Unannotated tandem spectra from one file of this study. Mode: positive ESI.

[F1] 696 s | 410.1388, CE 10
vs [50-100%]:
229.1073 / 369.0497 / 410.1385
s [15-50%]:
366.1492
m [4-15%]:
211.1442 / 296.7343 / 337.9658 / 351.0384 / 368.8570 / 387.0603 / 392.1368
w [0-4%]:
73.9676 / 87.9559 / 97.8757 / 121.0592 / 209.0340 / 221.2308 / 244.2056 / 302.3506 / 308.8852 / 348.9929 / 361.1732 / 395.8262 / 399.8704

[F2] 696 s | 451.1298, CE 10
vs [50-100%]:
451.1291
w [0-4%]:
50.0012 / 61.8996 / 69.0708 / 88.0060 / 150.8613 / 156.9409 / 162.1613 / 178.2258 / 183.0073 / 214.1087 / 251.9836 / 252.0010 / 270.1562 / 303.2371 / 385.1743 / 385.6763 / 410.0184 / 433.4750

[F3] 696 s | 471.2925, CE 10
vs [50-100%]:
471.2918
s [15-50%]:
229.1292
w [0-4%]:
61.9307 / 123.0357 / 164.9805 / 252.2211 / 296.8335 / 324.6981 / 327.9411 / 431.0637 / 431.1183 / 431.2090 / 440.9197 / 455.5233

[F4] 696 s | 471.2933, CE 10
vs [50-100%]:
471.2928
s [15-50%]:
229.1300
m [4-15%]:
295.1512 / 425.0855
w [0-4%]:
69.0094 / 84.0437 / 176.1079 / 269.2342 / 295.9998 / 411.0606 / 431.0491

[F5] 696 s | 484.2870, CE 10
vs [50-100%]:
114.0665
s [15-50%]:
484.2867
m [4-15%]:
100.9357 / 248.7906 / 371.2297
w [0-4%]:
114.9535 / 129.8571 / 147.0559 / 174.9334 / 349.0634

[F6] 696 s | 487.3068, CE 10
vs [50-100%]:
117.0853
s [15-50%]:
487.3061
m [4-15%]:
371.2282
w [0-4%]:
114.0663 / 441.1449

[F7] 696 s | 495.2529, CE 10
vs [50-100%]:
435.2202 / 495.2525
w [0-4%]:
249.2114

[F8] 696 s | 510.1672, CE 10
vs [50-100%]:
451.1289
m [4-15%]:
510.1633

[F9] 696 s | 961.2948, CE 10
vs [50-100%]:
672.1655
s [15-50%]:
290.1395 / 312.1208
m [4-15%]:
52.9406 / 71.9801 / 139.9804 / 160.9401 / 168.1019 / 178.2263 / 276.8750 / 304.7105 / 402.8006 / 407.6904 / 453.1103 / 636.1902 / 878.9380

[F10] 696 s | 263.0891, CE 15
vs [50-100%]:
263.0894
w [0-4%]:
87.0440 / 105.0953 / 120.0525 / 171.2030 / 175.0042 / 192.0303 / 217.0256 / 217.0863 / 217.0975 / 217.1586 / 240.0454 / 245.0812 / 245.1170 / 245.1294 / 245.1535

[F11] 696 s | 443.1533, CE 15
vs [50-100%]:
267.1210 / 443.1527
m [4-15%]:
267.0505 / 267.0889 / 267.1588
w [0-4%]:
61.0255 / 133.0859 / 147.9174 / 190.8099 / 249.1126 / 256.7103 / 313.2111 / 383.1017 / 399.9337 / 426.2053

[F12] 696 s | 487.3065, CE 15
vs [50-100%]:
117.0854
m [4-15%]:
371.2286
w [0-4%]:
311.1167 / 487.3075

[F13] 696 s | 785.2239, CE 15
vs [50-100%]:
496.0910
m [4-15%]:
290.1393 / 416.1238 / 434.0640
w [0-4%]:
85.9861 / 162.0979 / 168.1014 / 290.0021 / 374.0555 / 450.8879 / 478.1552 / 572.0386 / 623.5530 / 672.1631 / 715.4001 / 749.5228

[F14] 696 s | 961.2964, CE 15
vs [50-100%]:
290.1393
s [15-50%]:
672.1651
m [4-15%]:
312.1218 / 469.0946 / 592.2006
w [0-4%]:
178.2254 / 291.1433 / 514.1525 / 636.1870

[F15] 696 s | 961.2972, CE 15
vs [50-100%]:
290.1393
s [15-50%]:
672.1658
m [4-15%]:
312.1215 / 469.0935 / 592.1996 / 636.1884
w [0-4%]:
124.1123 / 178.2246 / 291.1428 / 514.1509

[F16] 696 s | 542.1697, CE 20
vs [50-100%]:
366.1372 / 542.1695
s [15-50%]:
182.1178
w [0-4%]:
114.0663

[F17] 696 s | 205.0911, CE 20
vs [50-100%]:
119.9731 / 205.0912
s [15-50%]:
116.9636 / 137.9836 / 144.9922 / 163.0028 / 163.9629 / 179.0003 / 181.9735 / 183.0780
m [4-15%]:
84.9599 / 116.9976 / 133.9889 / 134.9741 / 135.9677 / 149.0235 / 153.9786 / 159.1169 / 160.9899 / 161.0649 / 163.0755
w [0-4%]:
102.9704 / 114.9716 / 117.0700 / 132.9585 / 135.0079 / 139.0515 / 158.9742 / 159.0807 / 176.9846 / 177.0913 / 178.2288 / 179.9829 / 181.9986 / 187.1117 / 203.0004

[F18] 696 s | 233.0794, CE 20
vs [50-100%]:
163.0281 / 207.0544
s [15-50%]:
119.0020 / 181.0387 / 189.0440 / 215.0894 / 233.0794
m [4-15%]:
64.0699 / 84.9599 / 100.9912 / 137.0124 / 143.1573 / 145.0176 / 149.0595 / 161.0127 / 173.1326 / 178.2142 / 187.1123 / 187.1486 / 194.9113 / 205.0732 / 209.9850 / 210.0163 / 210.9697 / 212.9216 / 213.9196 / 215.1068 / 215.1790 / 223.9046 / 225.0639 / 228.0269 / 231.0546
w [0-4%]:
162.8015 / 164.9220 / 215.1440

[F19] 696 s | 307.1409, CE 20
vs [50-100%]:
291.1414
s [15-50%]:
139.0618
m [4-15%]:
140.0651 / 260.1234 / 276.1180
w [0-4%]:
121.0288 / 170.0817 / 188.0921 / 267.0687

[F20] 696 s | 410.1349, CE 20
vs [50-100%]:
410.1355
w [0-4%]:
208.0144 / 233.0924 / 234.0752 / 234.0957 / 234.1123 / 238.1524 / 275.9976 / 278.0111 / 306.0089 / 352.1770 / 388.1532

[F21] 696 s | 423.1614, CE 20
vs [50-100%]:
423.1624
m [4-15%]:
247.0937 / 251.8990 / 269.9102 / 289.0948 / 302.1218
w [0-4%]:
61.9928 / 83.0236 / 91.8938 / 139.9461 / 167.9972 / 183.8999 / 184.8252 / 187.0047 / 206.2162 / 207.0286 / 229.2794 / 247.1075 / 247.1311 / 267.1346 / 283.3542 / 303.0750 / 309.8401 / 338.0356 / 383.0269 / 399.9879

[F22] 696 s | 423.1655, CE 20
vs [50-100%]:
423.1621
s [15-50%]:
247.0936
m [4-15%]:
233.8883 / 247.1315 / 251.8996 / 269.9100 / 289.0948 / 301.1179 / 302.1023 / 302.1212 / 307.0664
w [0-4%]:
71.1027 / 193.1447 / 198.8242 / 247.1455 / 257.1622 / 281.6985 / 284.1110 / 301.0940 / 303.0742 / 312.3800 / 338.0341 / 363.3280 / 384.3227 / 403.1174

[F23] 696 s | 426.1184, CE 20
vs [50-100%]:
201.0543
s [15-50%]:
256.0602 / 323.0913 / 351.0862
m [4-15%]:
137.0593 / 202.0577 / 251.1255 / 257.0639 / 352.0896 / 380.1129
w [0-4%]:
125.0592 / 244.0600 / 249.1098 / 249.1459 / 302.0659 / 307.0957 / 324.0951

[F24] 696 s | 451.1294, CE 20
vs [50-100%]:
451.1288
m [4-15%]:
317.0708
w [0-4%]:
74.0741 / 76.0142 / 106.1067 / 139.9776 / 152.0561 / 157.1784 / 231.0527 / 239.8540 / 241.0723 / 259.3102 / 273.0437 / 275.0912 / 282.1128 / 293.9699 / 312.9826 / 329.0451 / 331.0300 / 391.0556 / 407.1025 / 434.0379 / 443.0807

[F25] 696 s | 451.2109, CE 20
vs [50-100%]:
451.2114
m [4-15%]:
178.2267 / 290.1057 / 326.1964
w [0-4%]:
54.9160 / 88.1238 / 88.9405 / 114.0123 / 125.9632 / 126.0221 / 165.0908 / 184.1360 / 213.0919 / 214.0944 / 218.9416 / 228.1900 / 233.8227 / 267.1219 / 275.0894 / 275.1268 / 365.1946 / 392.1383 / 393.2073 / 433.1989 / 445.0704

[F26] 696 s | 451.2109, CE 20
vs [50-100%]:
451.2114
m [4-15%]:
290.1057 / 326.1968
w [0-4%]:
51.9899 / 72.0520 / 100.0342 / 105.0627 / 138.1829 / 149.9627 / 165.0908 / 168.9272 / 178.2300 / 191.0396 / 210.8232 / 267.1231 / 275.1254 / 275.2724 / 344.0480 / 353.1348 / 356.7293 / 365.8883 / 380.1119 / 392.1370 / 405.0879 / 425.3060

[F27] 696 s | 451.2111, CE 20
vs [50-100%]:
451.2116
m [4-15%]:
326.1981 / 405.0867
w [0-4%]:
75.9111 / 101.0480 / 148.8733 / 169.9154 / 169.9801 / 182.9327 / 199.9735 / 210.0819 / 210.7532 / 243.9423 / 267.1230 / 275.1273 / 290.1058 / 360.2240 / 406.3528 / 448.3839

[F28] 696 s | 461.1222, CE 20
vs [50-100%]:
401.0898
m [4-15%]:
243.0682 / 267.0663 / 285.0773 / 285.1213 / 297.0785 / 313.0742 / 341.0717 / 383.0789 / 401.0424
w [0-4%]:
174.9690 / 178.2257 / 225.0573 / 267.0800 / 290.9911 / 312.1557 / 325.0739 / 402.0924 / 419.0547 / 419.1004

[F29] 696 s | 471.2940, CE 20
vs [50-100%]:
229.1300
s [15-50%]:
471.2937
w [0-4%]:
191.2125 / 368.7623

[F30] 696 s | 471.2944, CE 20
vs [50-100%]:
229.1300
s [15-50%]:
471.2936
w [0-4%]:
425.0714 / 426.0706

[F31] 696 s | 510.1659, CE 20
vs [50-100%]:
451.1290
w [0-4%]:
169.8401 / 172.0163 / 277.3290 / 308.7196 / 317.0708 / 374.8378 / 394.8615

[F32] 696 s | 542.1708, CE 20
vs [50-100%]:
366.1377 / 542.1699
s [15-50%]:
182.1179
m [4-15%]:
178.2271
w [0-4%]:
75.8778 / 274.3160 / 349.2700 / 384.8864 / 387.2484 / 438.5049 / 445.0927 / 461.8035 / 502.8733 / 533.6542

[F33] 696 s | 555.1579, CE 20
vs [50-100%]:
354.1819
s [15-50%]:
209.1289
m [4-15%]:
219.1015 / 220.1049 / 330.1489 / 464.7040
w [0-4%]:
113.8565 / 166.9094 / 168.0391 / 175.8916 / 178.1753 / 180.0158 / 196.1025 / 288.2414 / 298.9856 / 344.7325 / 427.7849 / 525.9822 / 549.9399

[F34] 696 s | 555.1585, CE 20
vs [50-100%]:
354.1816
s [15-50%]:
209.1292 / 219.1019 / 220.1051 / 330.1490
m [4-15%]:
54.0145 / 137.8469 / 156.0647 / 183.7942 / 207.8805 / 270.2080 / 395.3239 / 420.4768 / 459.8224 / 543.0865
w [0-4%]:
93.0178 / 107.9052 / 193.9472 / 325.7415

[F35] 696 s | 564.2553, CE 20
vs [50-100%]:
564.2546
m [4-15%]:
156.0767 / 546.2436
w [0-4%]:
78.9027 / 94.8866 / 115.8638 / 124.1352 / 166.9305 / 221.2613 / 250.8083 / 324.9607 / 366.3087 / 367.9742 / 443.2223 / 456.9855 / 514.0069 / 547.9653

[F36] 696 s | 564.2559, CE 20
vs [50-100%]:
564.2551
m [4-15%]:
546.2439
w [0-4%]:
57.9415 / 69.0793 / 88.0031 / 156.0770 / 264.1903 / 315.9201 / 342.3916 / 382.8019 / 386.0854 / 440.9943 / 454.0177 / 519.7676

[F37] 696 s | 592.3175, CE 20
vs [50-100%]:
371.2269
s [15-50%]:
89.0588 / 133.0850
m [4-15%]:
144.1010 / 177.1113 / 372.2301 / 592.3157
w [0-4%]:
221.1373 / 283.1744 / 327.2004 / 416.2849

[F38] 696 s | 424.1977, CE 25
vs [50-100%]:
424.1976
s [15-50%]:
248.1651
w [0-4%]:
199.0223 / 247.0586 / 248.0620 / 248.0921 / 248.1280

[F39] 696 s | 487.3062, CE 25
vs [50-100%]:
117.0854
w [0-4%]:
371.2287

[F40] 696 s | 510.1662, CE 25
vs [50-100%]:
451.1291
m [4-15%]:
317.0700
w [0-4%]:
96.0535 / 241.0733 / 335.9997 / 349.6669 / 389.8762 / 432.5112 / 441.2690 / 463.9912

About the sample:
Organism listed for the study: Homo sapiens
Study: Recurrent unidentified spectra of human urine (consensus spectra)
